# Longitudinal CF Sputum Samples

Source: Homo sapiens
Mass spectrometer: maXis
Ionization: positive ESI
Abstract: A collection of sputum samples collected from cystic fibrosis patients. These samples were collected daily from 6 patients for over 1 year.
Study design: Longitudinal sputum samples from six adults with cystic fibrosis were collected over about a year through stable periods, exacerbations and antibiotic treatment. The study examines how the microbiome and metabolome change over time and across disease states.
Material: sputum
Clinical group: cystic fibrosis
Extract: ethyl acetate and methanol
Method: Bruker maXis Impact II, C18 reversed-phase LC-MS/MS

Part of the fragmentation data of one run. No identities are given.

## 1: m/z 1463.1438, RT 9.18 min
|Peak m/z|Abund|
|---|---|
|184.0730|13|
|591.5208|4|
|660.6320|3|
|718.5739|18|
|719.5727|11|
|720.5938|7|
|724.5562|4|
|729.5583|5|
|732.5334|4|
|732.5836|4|
|734.5730|69|
|735.5728|25|
|736.5726|15|
|744.5834|7|
|745.6061|5|
|745.6461|4|
|756.5490|4|
|758.5652|23|
|759.5737|7|
|760.5770|100|
|761.5865|44|
|762.5948|15|
|766.5679|6|
|767.5615|4|
|786.5983|8|
|787.5997|8|
|788.6120|5|
|796.6298|9|
|798.6241|8|
|799.6376|5|
|800.6531|11|
|801.6566|9|
|802.7000|4|
|803.6653|5|
|1163.8761|4|
|1463.1437|4|

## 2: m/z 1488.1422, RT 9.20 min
|Peak m/z|Abund|
|---|---|
|184.0719|10|
|700.5199|6|
|702.5524|3|
|732.5715|3|
|734.5688|38|
|735.5707|9|
|736.5848|4|
|744.5797|11|
|745.5840|5|
|746.6239|3|
|755.5749|4|
|756.5334|3|
|758.5659|38|
|759.5717|21|
|760.5823|100|
|760.6708|4|
|761.5840|47|
|762.6030|14|
|763.5837|3|
|764.6075|3|
|766.5800|5|
|770.6045|4|
|782.5746|3|
|783.5715|3|
|784.5722|10|
|785.5826|8|
|786.5978|35|
|787.6157|11|
|788.6169|15|
|788.7022|3|
|789.5986|5|
|790.6146|4|
|824.6568|7|
|826.6743|5|
|827.6906|3|
|829.6764|4|

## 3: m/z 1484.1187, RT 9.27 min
|Peak m/z|Abund|
|---|---|
|184.0715|18|
|339.2953|5|
|361.2818|4|
|728.5367|5|
|729.5533|4|
|730.5712|6|
|732.5580|11|
|734.5696|52|
|735.5767|13|
|750.6039|4|
|752.5576|14|
|753.5560|6|
|754.5519|4|
|755.5848|5|
|756.5656|4|
|757.5558|4|
|758.5703|63|
|759.5763|15|
|760.5820|100|
|761.5801|40|
|762.5873|13|
|780.5580|4|
|781.5814|6|
|782.5670|5|
|784.5770|28|
|785.5996|7|
|786.5961|22|
|787.6114|6|
|788.6183|5|
|822.6353|8|
|824.6520|5|
|877.6791|4|
|949.6946|4|
|1480.1586|16|
|1481.1680|15|
|1482.1846|4|

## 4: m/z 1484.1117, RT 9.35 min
|Peak m/z|Abund|
|---|---|
|184.0720|12|
|611.5479|5|
|719.5650|5|
|726.5564|4|
|728.5513|5|
|729.5474|5|
|730.5792|4|
|734.5670|62|
|735.5731|28|
|736.5823|5|
|744.5863|8|
|746.5899|4|
|753.5538|9|
|754.5665|12|
|755.5742|5|
|756.5921|4|
|758.5735|49|
|759.5654|20|
|760.5038|5|
|760.5865|100|
|761.5907|39|
|762.6051|9|
|763.5924|4|
|780.6014|4|
|782.5676|8|
|784.5850|15|
|785.5891|10|
|786.6022|13|
|787.6047|9|
|789.6272|5|
|796.6279|4|
|822.6229|6|
|823.6414|4|
|855.7077|4|
|1480.1371|5|
|1480.2034|4|

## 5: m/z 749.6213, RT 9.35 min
|Peak m/z|Abund|
|---|---|
|184.0726|100|
|185.0755|8|
|361.2721|15|
|362.2745|3|
|387.2902|2|
|389.3049|2|
|390.2750|3|
|392.2899|3|
|605.5464|12|
|606.5530|8|
|746.6023|4|
|747.6096|2|

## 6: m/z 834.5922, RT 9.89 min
|Peak m/z|Abund|
|---|---|
|146.9814|13|
|184.0726|100|
|185.0761|12|
|186.0803|3|
|207.9954|4|
|224.2401|3|
|236.2364|34|
|252.2636|3|
|264.2681|34|
|265.2682|3|
|282.2794|5|
|361.2721|8|
|462.4723|8|
|474.4656|17|
|492.4756|78|
|493.4765|31|
|494.4799|3|
|649.5226|11|
|650.5095|6|
|651.5256|6|
|652.5355|5|
|652.6055|6|
|653.5439|3|
|653.6082|3|
|654.5283|3|
|773.5042|7|
|774.5168|5|
|775.5187|6|
|776.5236|5|
|776.5895|12|
|816.5797|13|
|817.5878|7|
|830.7025|4|
|831.6974|5|
|832.5826|16|
|832.6989|3|

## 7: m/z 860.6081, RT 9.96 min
|Peak m/z|Abund|
|---|---|
|137.1325|2|
|184.0733|100|
|185.0765|9|
|186.0782|4|
|250.2534|4|
|262.2527|62|
|263.2544|11|
|264.2629|3|
|265.2697|2|
|280.2621|5|
|281.2625|3|
|488.4791|6|
|500.4822|19|
|501.4858|4|
|502.4957|4|
|518.4921|82|
|519.4915|27|
|520.5001|8|
|677.5588|2|
|680.5323|3|
|842.5948|14|
|843.5971|10|
|844.6097|4|
|845.6218|2|
|856.6976|4|
|857.7235|4|
|858.7216|3|

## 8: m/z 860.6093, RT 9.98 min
|Peak m/z|Abund|
|---|---|
|184.0734|100|
|185.0767|19|
|186.0753|3|
|250.2560|4|
|262.2531|68|
|263.2574|5|
|264.2657|3|
|280.2652|7|
|488.4764|2|
|489.4906|3|
|500.4784|12|
|501.4847|9|
|518.4918|96|
|519.4968|30|
|520.5023|4|
|521.5017|2|
|614.4515|2|
|677.5393|2|
|680.5377|2|
|681.5516|2|
|801.5449|4|
|842.6001|21|
|843.5934|9|
|844.6049|3|
|856.7099|7|
|857.7138|8|
|858.5892|2|
|858.7283|4|
|860.6111|6|

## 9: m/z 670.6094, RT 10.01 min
|Peak m/z|Abund|
|---|---|
|95.0868|4|
|112.0824|4|
|142.1363|5|
|184.0731|7|
|194.1154|4|
|198.1203|5|
|206.1278|5|
|237.1093|4|
|264.2682|3|
|287.1758|3|
|297.2268|3|
|309.1395|5|
|310.2196|5|
|317.2052|3|
|343.1741|3|
|357.1539|3|
|368.1411|3|
|382.2237|3|
|441.3705|3|
|469.3077|3|
|522.4247|4|
|545.3923|3|
|668.3715|5|
|670.6082|100|

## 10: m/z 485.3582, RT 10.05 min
|Peak m/z|Abund|
|---|---|
|85.0266|10|
|95.0871|11|
|96.0830|7|
|133.1004|14|
|147.1127|7|
|151.1136|12|
|169.0871|6|
|181.0587|7|
|183.0704|7|
|207.1432|8|
|223.1025|11|
|235.1422|8|
|237.1114|11|
|250.1494|7|
|256.2620|8|
|262.0743|7|
|263.0797|62|
|265.0836|8|
|268.2973|16|
|277.2185|9|
|280.1554|7|
|319.1463|83|
|320.1510|24|
|336.3680|7|
|375.2114|100|
|375.4464|6|
|376.2157|13|
|380.3493|10|
|381.3591|7|
|390.1772|9|
|411.2921|7|
|431.2692|19|
|432.3023|9|
|447.4377|7|
|483.3596|10|
|485.3558|65|

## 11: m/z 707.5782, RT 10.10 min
|Peak m/z|Abund|
|---|---|
|85.0995|2|
|89.0611|2|
|95.0920|2|
|96.0868|2|
|109.1001|3|
|111.1198|4|
|184.0729|100|
|185.0790|14|
|186.0760|3|
|225.0479|2|
|227.0222|2|
|230.0671|2|
|283.0331|2|
|300.0625|4|
|308.2908|3|
|313.2737|3|
|336.3379|2|
|340.2912|7|
|341.2985|5|
|343.0062|3|
|355.0683|4|
|356.0706|5|
|357.0653|7|
|359.0375|4|
|374.0705|2|
|429.0777|2|
|431.0853|3|
|563.5352|11|
|564.5354|4|

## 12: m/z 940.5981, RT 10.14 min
|Peak m/z|Abund|
|---|---|
|125.0408|7|
|141.0853|11|
|165.1621|9|
|184.0721|40|
|237.1198|10|
|299.1499|6|
|312.3249|6|
|369.2352|7|
|383.9794|7|
|404.2097|8|
|469.4248|8|
|478.2715|6|
|524.3235|10|
|582.2679|9|
|584.3099|8|
|604.4271|6|
|624.4964|7|
|640.3280|8|
|641.4172|10|
|694.4188|8|
|724.5422|7|
|742.5519|12|
|751.4356|9|
|764.5278|10|
|766.5645|7|
|768.5430|12|
|769.5914|8|
|790.5645|7|
|794.6042|7|
|795.6199|7|
|802.6689|7|
|807.5076|7|
|918.7083|8|
|937.5903|17|
|938.6352|7|
|940.6063|100|

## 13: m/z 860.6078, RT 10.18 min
|Peak m/z|Abund|
|---|---|
|125.0005|3|
|146.9839|3|
|184.0722|100|
|185.0770|9|
|262.2528|6|
|361.2722|3|
|488.4901|3|
|501.4947|3|
|503.5117|2|
|518.4938|10|
|519.4953|2|
|520.4996|3|
|521.5117|4|
|677.5460|2|
|791.5825|3|
|799.5260|3|
|801.5343|5|
|802.5408|3|
|843.5693|2|
|856.7064|11|
|857.7125|9|
|858.6071|4|
|858.7128|4|
|860.6104|6|

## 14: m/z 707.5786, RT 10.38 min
|Peak m/z|Abund|
|---|---|
|86.0982|3|
|97.0993|3|
|104.1132|2|
|109.0598|2|
|135.1149|3|
|184.0734|100|
|185.0778|17|
|340.2893|5|
|341.2966|3|
|365.2649|2|
|563.5377|11|
|564.5021|4|
|564.5367|5|
|705.4865|2|
|705.5219|2|

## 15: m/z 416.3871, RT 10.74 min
|Peak m/z|Abund|
|---|---|
|95.0844|4|
|97.0665|4|
|97.0978|3|
|99.0506|5|
|125.0660|6|
|131.0677|4|
|137.0919|6|
|139.0368|3|
|149.0109|4|
|150.0898|10|
|151.1014|6|
|153.0550|45|
|163.0231|4|
|171.0094|4|
|184.1573|5|
|192.0683|4|
|193.0848|4|
|221.1497|3|
|261.1032|3|
|303.1554|3|
|349.1067|5|
|416.3907|100|

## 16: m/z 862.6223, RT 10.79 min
|Peak m/z|Abund|
|---|---|
|146.9837|14|
|165.0556|6|
|181.1201|7|
|184.0737|100|
|191.0813|9|
|193.0821|11|
|223.0904|7|
|239.1255|6|
|264.2726|19|
|282.2812|9|
|309.1049|7|
|329.1491|13|
|385.2662|7|
|389.3018|7|
|520.5025|30|
|521.4932|11|
|521.5275|10|
|524.5161|7|
|603.5480|8|
|604.5341|10|
|653.5555|10|
|675.5402|22|
|676.5312|19|
|677.5508|9|
|678.5495|11|
|694.5323|7|
|737.8432|10|
|794.5831|9|
|796.6124|8|
|799.5303|10|
|800.5416|14|
|801.5469|8|
|858.6119|10|
|859.6033|13|
|859.7145|11|
|860.6004|15|

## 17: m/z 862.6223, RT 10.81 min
|Peak m/z|Abund|
|---|---|
|146.9811|11|
|177.1344|9|
|184.0724|100|
|186.0782|9|
|224.1425|7|
|233.2223|9|
|252.2721|9|
|264.2682|47|
|265.2472|9|
|265.2774|10|
|282.2743|11|
|325.1638|12|
|413.2050|8|
|445.4736|9|
|502.4877|10|
|504.5109|7|
|505.4263|7|
|520.5088|35|
|521.5137|21|
|603.5383|10|
|605.5588|13|
|675.5334|17|
|676.5474|10|
|677.5288|9|
|677.5618|10|
|736.5439|14|
|737.5499|9|
|790.5775|8|
|799.5302|12|
|801.5259|17|
|801.6658|7|
|844.6102|13|
|859.5981|14|
|859.7300|12|
|860.6082|16|
|862.6287|18|

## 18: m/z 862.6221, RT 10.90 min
|Peak m/z|Abund|
|---|---|
|109.0989|3|
|111.1189|3|
|118.0966|4|
|149.1329|3|
|184.0727|43|
|252.2675|8|
|257.2744|3|
|264.2678|100|
|265.2728|10|
|266.2772|4|
|282.2811|11|
|283.3098|4|
|309.1530|3|
|502.4925|20|
|503.4975|3|
|520.5079|71|
|520.5904|3|
|521.5132|28|
|522.5104|12|
|538.5299|4|
|675.5284|6|
|677.5274|3|
|680.5603|3|
|683.5687|5|
|721.6039|3|
|794.6041|4|
|797.6237|4|
|799.5057|3|
|802.6910|3|
|844.6220|19|
|845.6199|5|
|846.6152|4|
|858.6514|3|
|859.6065|5|
|860.6000|7|
|862.6279|4|

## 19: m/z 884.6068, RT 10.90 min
|Peak m/z|Abund|
|---|---|
|124.9889|4|
|140.0662|3|
|151.0362|4|
|166.0889|4|
|173.1000|3|
|184.0731|77|
|185.0767|11|
|215.1737|4|
|249.1152|3|
|253.0975|4|
|261.1383|4|
|266.1662|4|
|278.1399|4|
|283.0193|4|
|319.3049|7|
|453.2104|4|
|527.4646|4|
|538.5117|5|
|539.5228|6|
|555.3726|5|
|556.5365|4|
|557.5316|15|
|558.5259|3|
|566.4313|3|
|629.5392|3|
|819.6717|3|
|822.6462|3|
|824.7361|4|
|826.5274|4|
|828.5346|3|
|829.5508|3|
|880.7201|8|
|881.7183|14|
|882.6435|5|
|882.7444|7|
|884.6100|100|

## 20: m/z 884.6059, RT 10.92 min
|Peak m/z|Abund|
|---|---|
|124.9989|2|
|146.9855|2|
|184.0730|60|
|184.1154|3|
|185.0760|10|
|191.1772|2|
|207.1048|3|
|229.1205|3|
|235.1289|2|
|264.2672|4|
|266.0058|3|
|435.3524|2|
|511.4511|2|
|514.1324|2|
|520.5673|2|
|537.5388|2|
|538.5317|2|
|556.5383|5|
|556.6809|2|
|557.5326|2|
|567.4578|3|
|658.2548|2|
|744.6520|2|
|807.5601|2|
|812.6062|2|
|816.5816|3|
|822.6120|2|
|824.6488|2|
|826.5305|3|
|880.7238|7|
|881.4514|2|
|881.7173|4|
|881.7945|2|
|882.6329|2|
|882.7192|5|
|884.6111|100|

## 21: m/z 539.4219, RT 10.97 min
|Peak m/z|Abund|
|---|---|
|109.1000|10|
|116.0505|8|
|121.0987|7|
|123.0423|7|
|132.1031|8|
|133.0885|6|
|133.1023|9|
|147.0789|7|
|172.0852|12|
|191.0896|6|
|197.0517|7|
|197.1207|7|
|205.0444|6|
|210.0835|7|
|252.2685|7|
|255.1536|7|
|258.2412|8|
|267.1889|11|
|278.2172|8|
|279.1239|9|
|282.2787|100|
|284.2961|7|
|307.1463|6|
|322.3498|8|
|337.2870|8|
|349.1672|7|
|363.2092|6|
|363.3158|9|
|380.3313|34|
|380.4142|7|
|390.4140|7|
|407.1721|7|
|421.3154|7|
|436.4060|10|
|437.4223|7|
|493.4233|11|

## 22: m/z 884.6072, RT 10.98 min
|Peak m/z|Abund|
|---|---|
|86.0934|1|
|124.9985|1|
|137.0580|1|
|160.0866|1|
|169.0810|1|
|179.0688|1|
|181.0838|1|
|184.0735|17|
|184.1505|1|
|185.0749|4|
|215.1317|1|
|217.1941|1|
|297.1634|1|
|300.2900|1|
|307.1558|1|
|335.2297|1|
|351.2065|1|
|383.1084|1|
|465.2234|1|
|484.0881|1|
|554.4019|1|
|557.5314|1|
|558.5257|1|
|566.4565|1|
|569.3264|1|
|587.4999|1|
|625.5049|1|
|644.6530|1|
|819.6494|1|
|826.6148|1|
|834.6939|1|
|880.7041|2|
|881.5511|1|
|881.7202|4|
|882.7251|1|
|884.6055|100|

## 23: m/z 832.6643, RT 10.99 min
|Peak m/z|Abund|
|---|---|
|125.0000|3|
|146.9805|5|
|184.0734|100|
|185.0774|3|
|186.0838|2|
|649.5233|4|
|650.5891|2|
|651.5248|3|
|652.5984|2|
|773.4968|2|
|775.5324|4|
|776.5283|3|
|828.6783|4|
|829.6772|5|
|830.6959|5|
|832.6625|19|

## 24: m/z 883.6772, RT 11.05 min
|Peak m/z|Abund|
|---|---|
|184.0723|6|
|187.0359|12|
|188.0406|2|
|453.3325|100|
|454.3357|30|
|455.3427|6|

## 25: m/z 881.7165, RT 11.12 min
|Peak m/z|Abund|
|---|---|
|125.0032|2|
|184.0724|100|
|185.0747|7|
|186.0761|3|
|819.6130|4|
|877.6888|4|
|878.6948|10|
|879.7043|6|
|881.7151|9|

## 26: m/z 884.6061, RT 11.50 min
|Peak m/z|Abund|
|---|---|
|104.1077|1|
|126.1361|1|
|164.0058|1|
|184.0719|7|
|185.0835|1|
|186.0771|1|
|221.1654|1|
|279.2148|1|
|283.0285|1|
|456.4304|1|
|484.4227|1|
|507.2635|1|
|536.5297|1|
|540.2464|1|
|585.4968|1|
|627.5192|1|
|629.5548|1|
|752.3529|1|
|768.5759|1|
|816.5903|1|
|817.6055|1|
|825.5263|1|
|880.7102|2|
|881.7492|1|
|882.6523|1|
|882.7170|1|
|884.6041|100|

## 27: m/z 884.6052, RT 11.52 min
|Peak m/z|Abund|
|---|---|
|109.1018|1|
|146.9769|1|
|181.1592|1|
|184.0729|10|
|185.0748|2|
|213.1501|1|
|221.1127|1|
|239.1187|1|
|252.2592|1|
|269.1369|1|
|277.1235|1|
|283.0320|1|
|293.9769|1|
|311.1601|1|
|349.2658|1|
|389.1586|1|
|431.1721|1|
|437.2090|1|
|539.5435|1|
|725.6370|1|
|782.5856|1|
|816.5855|1|
|821.6279|1|
|880.7308|1|
|881.7128|2|
|882.6149|1|
|882.7213|1|
|884.6063|100|

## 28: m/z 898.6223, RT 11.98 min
|Peak m/z|Abund|
|---|---|
|109.0622|4|
|139.0703|6|
|184.0810|13|
|207.0914|5|
|221.1612|5|
|223.0849|7|
|235.0834|5|
|253.0977|5|
|255.2314|9|
|308.9767|4|
|309.1349|4|
|341.1227|4|
|383.1627|6|
|399.1881|5|
|401.2892|5|
|429.2936|5|
|445.3050|6|
|475.2979|5|
|485.2489|5|
|491.3656|5|
|581.3019|5|
|631.4038|4|
|631.5909|5|
|694.6171|5|
|697.5228|4|
|742.5787|9|
|779.5478|5|
|838.5745|8|
|839.5933|8|
|840.5840|12|
|841.6042|8|
|843.6470|4|
|894.6578|5|
|895.7475|7|
|896.6815|6|
|898.6199|100|

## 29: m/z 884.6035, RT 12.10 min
|Peak m/z|Abund|
|---|---|
|86.0971|6|
|184.0714|52|
|186.0823|3|
|210.0882|4|
|221.1552|4|
|265.1375|4|
|281.1646|4|
|283.0178|4|
|314.1225|4|
|393.2546|4|
|454.3881|4|
|466.3264|4|
|495.2590|4|
|502.2958|4|
|511.2191|4|
|551.5070|4|
|566.2985|4|
|568.3023|4|
|656.4559|5|
|703.5510|4|
|733.0088|4|
|757.5334|7|
|765.5916|4|
|810.5223|4|
|813.6651|3|
|816.5856|6|
|817.5930|3|
|820.6486|4|
|825.5377|6|
|880.6180|4|
|880.7007|4|
|881.6866|6|
|881.7425|4|
|882.4927|7|
|882.7164|4|
|884.6066|100|

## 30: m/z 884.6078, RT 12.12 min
|Peak m/z|Abund|
|---|---|
|95.0895|4|
|126.1044|4|
|184.0720|50|
|295.1892|3|
|310.1670|3|
|340.1830|4|
|351.1459|3|
|410.2274|3|
|436.1501|3|
|469.1625|3|
|524.2717|3|
|530.3785|3|
|540.5398|3|
|543.5250|3|
|555.3135|3|
|599.5000|4|
|608.2506|3|
|627.5237|5|
|701.5837|3|
|715.5380|4|
|757.5052|4|
|758.5293|4|
|783.6705|3|
|785.5467|3|
|811.6351|4|
|817.5884|3|
|818.5834|4|
|821.6257|3|
|825.6432|4|
|880.7297|7|
|881.6117|3|
|881.7167|7|
|881.8330|4|
|882.5135|7|
|882.6987|3|
|884.6047|100|

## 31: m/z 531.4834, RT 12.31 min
|Peak m/z|Abund|
|---|---|
|109.1017|7|
|139.1105|9|
|153.1338|8|
|177.0913|9|
|179.0684|6|
|181.0873|6|
|213.0742|6|
|219.0882|7|
|237.1082|9|
|251.1139|7|
|270.2209|7|
|283.1103|6|
|323.1389|6|
|327.1342|7|
|338.1768|8|
|346.1623|8|
|348.2208|7|
|362.2147|7|
|389.3041|6|
|405.2988|7|
|417.3806|6|
|420.3462|8|
|447.3947|8|
|453.3531|6|
|458.3728|7|
|471.3103|7|
|471.3913|6|
|473.3185|8|
|476.3499|8|
|483.1565|7|
|487.3825|7|
|489.3299|6|
|513.3640|7|
|525.6895|7|
|529.4210|16|
|531.4868|100|

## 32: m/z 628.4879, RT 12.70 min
|Peak m/z|Abund|
|---|---|
|138.0936|4|
|140.0723|4|
|163.0396|4|
|164.0760|4|
|181.0800|12|
|189.0462|5|
|197.0808|4|
|209.0872|4|
|212.0527|4|
|220.0570|5|
|237.1076|4|
|249.1127|4|
|251.1237|5|
|253.1496|4|
|266.2831|4|
|267.1171|7|
|268.2989|5|
|270.1255|4|
|279.1179|4|
|295.1583|9|
|307.1866|4|
|312.1576|4|
|350.2295|4|
|352.1773|5|
|353.2000|4|
|357.0718|9|
|384.2028|4|
|423.1926|4|
|425.2173|4|
|471.3690|5|
|502.4806|5|
|521.2808|5|
|560.5017|100|
|561.5026|39|
|561.6616|4|
|626.3135|4|

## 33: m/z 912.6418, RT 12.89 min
|Peak m/z|Abund|
|---|---|
|123.1212|6|
|137.0916|8|
|184.0818|15|
|222.1175|6|
|248.1388|6|
|253.1460|7|
|267.1276|7|
|277.1064|6|
|283.0220|19|
|287.1452|7|
|379.2044|8|
|381.2045|7|
|421.2149|7|
|441.2054|11|
|468.1899|7|
|472.2600|6|
|499.3806|6|
|524.3644|6|
|552.3666|9|
|569.4434|9|
|638.5344|8|
|683.5017|6|
|698.5384|7|
|728.5986|7|
|742.5046|6|
|742.5876|13|
|744.5816|10|
|745.5756|6|
|780.5689|6|
|784.5902|8|
|801.5601|6|
|857.6286|6|
|909.4800|7|
|909.5521|7|
|910.5287|8|
|912.6449|100|

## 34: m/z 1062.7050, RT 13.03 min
|Peak m/z|Abund|
|---|---|
|138.0612|7|
|184.0720|8|
|204.0875|12|
|264.2645|8|
|348.0439|6|
|380.1927|7|
|397.1922|7|
|399.1871|7|
|430.1061|7|
|459.2391|6|
|528.1926|7|
|562.5223|6|
|718.5705|7|
|740.5543|14|
|742.5649|34|
|743.5771|10|
|756.5575|6|
|766.5813|11|
|767.5694|9|
|768.5798|16|
|769.6000|10|
|774.5278|6|
|792.5842|14|
|793.5975|7|
|794.6115|11|
|808.5724|10|
|817.5546|7|
|831.8515|7|
|832.6497|6|
|836.6141|9|
|874.6777|6|
|994.7203|100|
|995.7228|63|
|996.7419|33|
|1016.7084|14|
|1062.7140|7|

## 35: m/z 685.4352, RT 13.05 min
|Peak m/z|Abund|
|---|---|
|145.0229|1|
|150.0657|1|
|179.1048|1|
|181.0837|1|
|184.0762|1|
|193.0810|1|
|205.1150|1|
|221.1145|1|
|239.1216|1|
|253.1076|2|
|255.1172|1|
|269.1264|1|
|279.1973|1|
|293.1747|1|
|305.1440|1|
|313.1692|1|
|316.1139|1|
|317.2028|1|
|321.2461|1|
|325.1207|1|
|335.1464|1|
|344.3064|1|
|383.1773|1|
|385.1395|1|
|411.1686|1|
|425.3531|1|
|485.3013|1|
|496.2669|1|
|497.2714|1|
|552.3300|2|
|553.3267|1|
|609.3932|2|
|610.4043|2|
|665.4566|3|
|683.3459|1|
|685.4348|100|

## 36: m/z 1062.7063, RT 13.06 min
|Peak m/z|Abund|
|---|---|
|323.0979|9|
|381.2363|11|
|395.2051|10|
|396.2754|9|
|397.1828|14|
|399.1978|59|
|399.2366|11|
|400.1956|13|
|401.1957|16|
|403.2054|14|
|403.3130|15|
|404.2098|9|
|404.2645|10|
|405.2913|11|
|682.4786|10|
|720.5862|10|
|742.5668|19|
|744.5743|12|
|766.5731|31|
|767.5663|13|
|768.5920|29|
|769.5944|9|
|774.5540|10|
|790.5671|16|
|792.5938|26|
|817.5823|9|
|832.5849|10|
|833.5762|18|
|994.7178|100|
|995.7120|49|
|996.7215|22|
|996.7700|14|
|997.7165|10|
|1016.6841|12|
|1017.7004|11|
|1018.7240|11|

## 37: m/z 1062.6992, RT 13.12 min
|Peak m/z|Abund|
|---|---|
|123.0403|13|
|181.0857|18|
|204.0885|27|
|267.1196|35|
|269.1358|10|
|395.1901|9|
|397.1796|66|
|397.2591|11|
|398.1937|20|
|399.1941|63|
|400.2044|14|
|401.2054|27|
|402.1663|13|
|403.1968|22|
|403.2443|10|
|403.3201|17|
|405.2435|10|
|520.5116|15|
|663.4537|16|
|682.5519|11|
|742.5765|19|
|766.5604|16|
|768.5782|10|
|769.5820|17|
|770.5959|12|
|774.6357|10|
|792.5823|23|
|792.6473|11|
|796.6205|11|
|877.7083|11|
|994.7150|100|
|995.7189|49|
|996.7212|25|
|997.7361|13|
|1017.7097|14|
|1062.6981|21|

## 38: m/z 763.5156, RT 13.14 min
|Peak m/z|Abund|
|---|---|
|86.0965|3|
|101.0714|11|
|146.9822|9|
|164.9935|3|
|184.0730|100|
|185.0776|9|
|561.5222|10|
|577.5073|2|
|583.4979|8|
|625.5066|2|
|705.4806|3|
|707.4960|31|
|708.4955|7|
|709.5087|5|
|760.5887|5|

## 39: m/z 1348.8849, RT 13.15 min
|Peak m/z|Abund|
|---|---|
|663.4537|7|
|664.4575|10|
|665.4608|5|
|685.4336|100|
|686.4362|50|
|687.4417|15|
|688.4449|4|
|1348.8781|12|

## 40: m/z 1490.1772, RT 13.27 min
|Peak m/z|Abund|
|---|---|
|184.0739|48|
|675.5388|28|
|697.5280|19|
|718.5671|24|
|720.5969|53|
|721.5853|21|
|726.5366|17|
|740.5486|22|
|742.5698|23|
|742.6157|25|
|743.5844|22|
|744.5906|100|
|745.5887|77|
|746.5925|57|
|747.5983|47|
|748.5873|17|
|760.5773|30|
|761.5779|26|
|762.6008|34|
|766.5569|28|
|767.5820|28|
|768.5921|22|
|770.6097|36|
|771.5803|23|
|786.6063|22|
|787.5765|17|
|788.6124|56|
|794.6116|20|
|823.6564|25|
|824.6575|32|
|827.6808|24|
|828.6771|18|
|829.6758|26|
|832.5957|27|
|1488.1632|49|
|1490.1847|91|
